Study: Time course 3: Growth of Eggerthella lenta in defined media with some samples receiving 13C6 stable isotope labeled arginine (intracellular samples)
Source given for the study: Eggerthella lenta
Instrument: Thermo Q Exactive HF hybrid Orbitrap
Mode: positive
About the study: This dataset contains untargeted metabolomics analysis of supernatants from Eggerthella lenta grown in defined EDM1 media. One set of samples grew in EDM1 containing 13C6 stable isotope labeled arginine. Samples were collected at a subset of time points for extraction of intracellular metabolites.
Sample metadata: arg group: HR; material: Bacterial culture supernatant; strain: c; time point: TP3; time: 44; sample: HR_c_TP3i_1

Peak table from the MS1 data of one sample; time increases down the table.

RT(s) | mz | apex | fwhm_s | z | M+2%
81 | 438.3796 | 6.7e4 | 8 | - | -
82 | 155.9744 | 1.3e5 | 10 | - | -
82 | 275.2333 | 3.4e5 | 3 | - | -
82 | 400.9732 | 1.4e5 | 3 | - | -
82 | 99.0138 | 1.4e5 | 6 | - | -
82 | 118.0673 | 7.8e4 | 7 | - | -
82 | 338.3423 | 7.7e4 | 4 | - | -
82 | 326.0930 | 7.5e4 | 5 | - | -
82 | 256.0460 | 6.4e4 | 5 | - | -
82 | 220.1329 | 5.2e4 | 2 | - | -
83 | 185.1652 | 4.6e5 | 32 | - | -
83 | 198.1769 | 3.0e5 | 6 | - | -
83 | 168.1580 | 2.1e5 | 18 | - | -
83 | 214.0606 | 1.4e5 | 7 | - | -
83 | 182.9410 | 1.1e5 | 16 | - | -
83 | 211.1805 | 1.0e5 | 25 | - | -
83 | 144.0657 | 9.9e4 | 11 | - | -
83 | 196.1197 | 8.4e4 | 29 | - | -
83 | 196.1876 | 8.2e4 | 11 | - | -
83 | 217.0979 | 7.7e4 | 6 | - | -
83 | 75.0936 | 7.2e4 | 9 | - | -
83 | 213.9745 | 7.1e4 | 17 | - | -
83 | 213.0775 | 6.6e4 | 6 | - | -
83 | 98.0966 | 5.1e5 | 49 | - | -
83 | 183.9849 | 2.5e5 | 8 | - | -
83 | 211.1997 | 2.3e5 | 17 | - | -
83 | 214.0639 | 1.6e5 | 6 | - | -
83 | 215.1052 | 1.3e5 | 12 | - | -
83 | 190.9788 | 1.0e5 | 19 | - | -
83 | 536.7277 | 7.7e4 | 10 | - | -
83 | 228.1052 | 6.9e4 | 12 | - | -
83 | 181.1701 | 6.7e4 | 26 | - | -
83 | 260.1512 | 6.6e4 | 28 | - | -
83 | 277.8604 | 5.9e4 | 5 | - | -
83 | 183.0099 | 4.5e4 | 6 | - | -
84 | 238.2277 | 2.7e5 | 19 | - | -
84 | 214.9770 | 1.0e5 | 13 | - | -
84 | 140.9669 | 9.9e4 | 10 | - | -
84 | 148.1122 | 9.7e4 | 11 | - | -
84 | 197.1668 | 7.6e4 | 8 | - | -
84 | 287.2775 | 5.1e4 | 11 | - | -
84 | 144.9756 | 1.6e5 | 6 | - | -
84 | 195.9937 | 1.4e5 | 37 | - | -
84 | 183.0311 | 1.0e5 | 10 | - | -
84 | 165.1124 | 8.6e4 | 6 | - | -
84 | 196.2204 | 8.0e4 | 24 | - | -
85 | 138.0916 | 3.3e5 | 11 | - | -
85 | 182.9776 | 2.7e5 | 30 | - | -
85 | 175.0868 | 1.3e5 | 7 | - | -
85 | 170.1543 | 1.1e5 | 3 | - | -
85 | 99.9692 | 1.1e5 | 10 | - | -
85 | 141.9696 | 1.1e5 | 8 | - | -
85 | 213.2080 | 1.0e5 | 12 | - | -
85 | 196.1558 | 1.0e5 | 5 | - | -
85 | 183.0010 | 9.7e4 | 14 | - | -
85 | 119.0715 | 6.9e4 | 15 | - | -
85 | 174.1492 | 6.5e4 | 7 | - | -
85 | 165.1390 | 6.2e4 | 14 | - | -
85 | 316.7974 | 6.1e4 | 10 | - | -
85 | 482.4062 | 6.1e4 | 2 | - | -
85 | 214.2052 | 5.2e4 | 6 | - | -
85 | 142.9842 | 4.6e4 | 6 | - | -
86 | 325.2490 | 2.5e5 | 3 | - | -
86 | 214.0673 | 2.5e5 | 7 | - | -
86 | 300.8975 | 1.8e5 | 28 | - | -
86 | 214.1205 | 1.3e5 | 18 | - | -
86 | 152.1436 | 1.3e5 | 3 | - | -
86 | 285.2902 | 1.3e5 | 23 | - | -
86 | 141.9891 | 1.2e5 | 9 | - | -
86 | 228.1600 | 1.1e5 | 4 | - | -
86 | 141.9462 | 7.8e4 | 6 | - | -
86 | 221.9938 | 6.1e4 | 18 | - | -
86 | 213.8683 | 4.5e4 | 5 | - | -
86 | 284.0585 | 2.8e5 | 2 | - | -
86 | 129.1024 | 5.0e4 | 15 | - | -
87 | 174.0552 | 4.0e5 | 6 | 1 | -
87 | 198.1770 | 2.7e5 | 7 | - | -
87 | 453.3693 | 2.3e5 | 3 | - | -
87 | 243.2078 | 1.1e5 | 3 | - | -
87 | 182.1539 | 5.8e4 | 5 | - | -
87 | 144.9921 | 5.6e4 | 9 | - | -
87 | 336.8031 | 5.2e4 | 5 | - | -
87 | 143.1262 | 4.8e4 | 7 | - | -
87 | 181.0150 | 4.5e4 | 8 | - | -
87 | 393.7952 | 4.3e4 | 8 | - | -
87 | 209.1384 | 3.5e5 | 5 | - | -
87 | 214.1496 | 3.0e5 | 3 | - | -
87 | 196.1615 | 2.1e5 | 5 | - | -
87 | 183.1497 | 1.6e5 | 51 | - | -
87 | 99.0138 | 1.1e5 | 4 | - | -
87 | 328.8926 | 1.1e5 | 45 | - | -
87 | 141.9290 | 1.1e5 | 7 | - | -
87 | 293.8826 | 5.7e4 | 4 | - | -
87 | 122.9641 | 4.7e4 | 4 | - | -
87 | 137.9646 | 4.4e4 | 6 | - | -
88 | 214.0603 | 1.1e5 | 5 | - | -
88 | 214.1226 | 9.9e4 | 4 | - | -
88 | 115.9795 | 8.3e4 | 20 | - | -
88 | 198.1961 | 8.2e4 | 8 | - | -
88 | 121.0397 | 7.0e4 | 13 | - | -
88 | 157.1701 | 6.5e4 | 11 | - | -
88 | 276.8972 | 6.5e4 | 13 | - | -
88 | 214.1122 | 2.4e5 | 5 | - | -
88 | 366.7983 | 1.2e5 | 19 | - | -
88 | 74.0988 | 1.0e5 | 5 | - | -
88 | 182.9693 | 8.8e4 | 6 | - | -
88 | 196.1836 | 8.3e4 | 13 | - | -
88 | 210.1849 | 4.1e4 | 4 | - | -
89 | 214.1467 | 3.6e5 | 6 | - | -
89 | 160.1334 | 1.6e5 | 10 | - | -
89 | 439.3535 | 1.1e5 | 2 | - | -
89 | 136.0217 | 7.7e4 | 29 | - | -
89 | 217.0979 | 7.4e4 | 6 | - | -
89 | 218.1536 | 6.2e4 | 4 | - | -
89 | 161.9735 | 5.8e4 | 10 | - | -
89 | 109.0225 | 5.4e4 | 5 | - | -
89 | 144.9710 | 5.1e4 | 6 | - | -
89 | 74.1083 | 5.0e4 | 15 | - | -
89 | 75.0999 | 5.8e5 | 48 | - | -
89 | 184.1336 | 5.3e5 | 3 | - | -
89 | 202.1438 | 3.4e5 | 3 | - | -
89 | 144.9761 | 1.5e5 | 8 | - | -
89 | 140.9667 | 9.3e4 | 3 | - | -
89 | 273.2984 | 9.0e4 | 19 | - | -
89 | 108.5177 | 8.1e4 | 18 | - | -
89 | 400.8223 | 8.0e4 | 26 | - | -
89 | 99.9691 | 7.6e4 | 3 | - | -
89 | 89.1074 | 4.2e4 | 6 | - | -
89 | 540.7250 | 3.9e4 | 6 | - | -
90 | 197.1681 | 8.7e4 | 6 | - | -
90 | 156.1386 | 8.0e4 | 3 | - | -
90 | 178.9905 | 4.8e4 | 6 | - | -
90 | 317.3249 | 6.7e4 | 18 | - | -
90 | 219.1876 | 6.7e4 | 8 | - | -
90 | 505.7499 | 5.3e4 | 19 | - | -
91 | 214.0672 | 1.6e5 | 5 | - | -
91 | 74.0933 | 4.1e4 | 4 | - | -
92 | 125.0905 | 4.9e4 | 6 | - | -
92 | 97.0398 | 2.7e5 | 5 | - | -
92 | 354.9324 | 1.3e5 | 41 | - | -
92 | 170.0966 | 1.0e5 | 42 | - | -
92 | 99.0137 | 9.6e4 | 11 | - | -
92 | 90.5071 | 7.4e4 | 14 | - | -
92 | 99.0554 | 6.3e4 | 29 | - | -
92 | 213.0775 | 4.8e4 | 4 | - | -
93 | 272.2951 | 4.7e5 | 21 | - | -
93 | 214.0309 | 3.5e5 | 4 | - | -
93 | 214.1439 | 3.2e5 | 5 | 1 | -
93 | 196.1805 | 2.4e5 | 62 | - | -
93 | 112.0758 | 1.9e5 | 7 | - | -
93 | 224.9886 | 1.3e5 | 52 | - | -
93 | 359.9466 | 9.5e4 | 3 | - | -
93 | 314.2173 | 7.5e4 | 3 | - | -
93 | 180.1384 | 5.5e4 | 4 | - | -
93 | 338.3421 | 5.1e4 | 9 | - | -
93 | 277.8603 | 4.9e4 | 8 | - | -
93 | 270.0426 | 2.2e5 | 3 | - | -
93 | 144.9890 | 1.9e5 | 26 | - | -
93 | 258.1704 | 1.8e5 | 3 | - | -
93 | 432.8230 | 9.0e4 | 14 | - | -
93 | 111.0554 | 8.9e4 | 13 | - | -
93 | 178.1594 | 8.5e4 | 40 | - | -
93 | 314.8501 | 8.2e4 | 18 | - | -
93 | 304.9023 | 7.9e4 | 33 | - | -
93 | 130.0977 | 7.5e4 | 14 | - | -
93 | 73.0843 | 6.1e4 | 14 | - | -
93 | 127.1231 | 5.6e4 | 8 | - | -
93 | 214.2046 | 5.4e4 | 5 | - | -
93 | 223.0545 | 5.2e4 | 12 | - | -
93 | 127.0981 | 4.9e4 | 8 | - | -
93 | 142.9860 | 3.9e4 | 4 | - | -
94 | 302.2694 | 2.3e5 | 17 | - | -
95 | 198.1769 | 2.6e5 | 4 | - | -
95 | 214.1259 | 1.1e5 | 4 | - | -
95 | 304.8920 | 1.1e5 | 34 | - | -
95 | 199.1444 | 9.7e4 | 11 | - | -
95 | 140.9668 | 9.4e4 | 10 | - | -
95 | 214.0499 | 9.0e4 | 11 | - | -
95 | 172.0973 | 4.9e4 | 6 | - | -
95 | 390.8376 | 4.7e4 | 3 | - | -
95 | 214.1498 | 2.8e5 | 5 | - | -
95 | 214.0569 | 9.0e4 | 4 | - | -
95 | 357.3478 | 7.0e4 | 24 | - | -
95 | 258.8860 | 6.1e4 | 5 | - | -
95 | 196.2220 | 5.9e4 | 5 | - | -
95 | 109.1013 | 5.7e4 | 11 | - | -
96 | 124.1123 | 3.6e5 | 4 | - | -
96 | 326.3785 | 2.2e5 | 3 | - | -
96 | 139.9989 | 1.5e5 | 6 | - | -
96 | 144.9758 | 1.5e5 | 10 | - | -
96 | 107.0856 | 1.3e5 | 4 | - | -
96 | 136.1123 | 1.1e5 | 4 | - | -
96 | 183.0010 | 9.9e4 | 15 | - | -
96 | 182.9397 | 8.5e4 | 33 | - | -
96 | 197.1679 | 7.7e4 | 7 | - | -
96 | 97.9651 | 7.4e4 | 19 | - | -
96 | 184.1813 | 5.7e4 | 8 | - | -
96 | 144.9923 | 5.6e4 | 16 | - | -
96 | 536.7280 | 5.6e4 | 3 | - | -
96 | 121.0649 | 5.1e4 | 6 | - | -
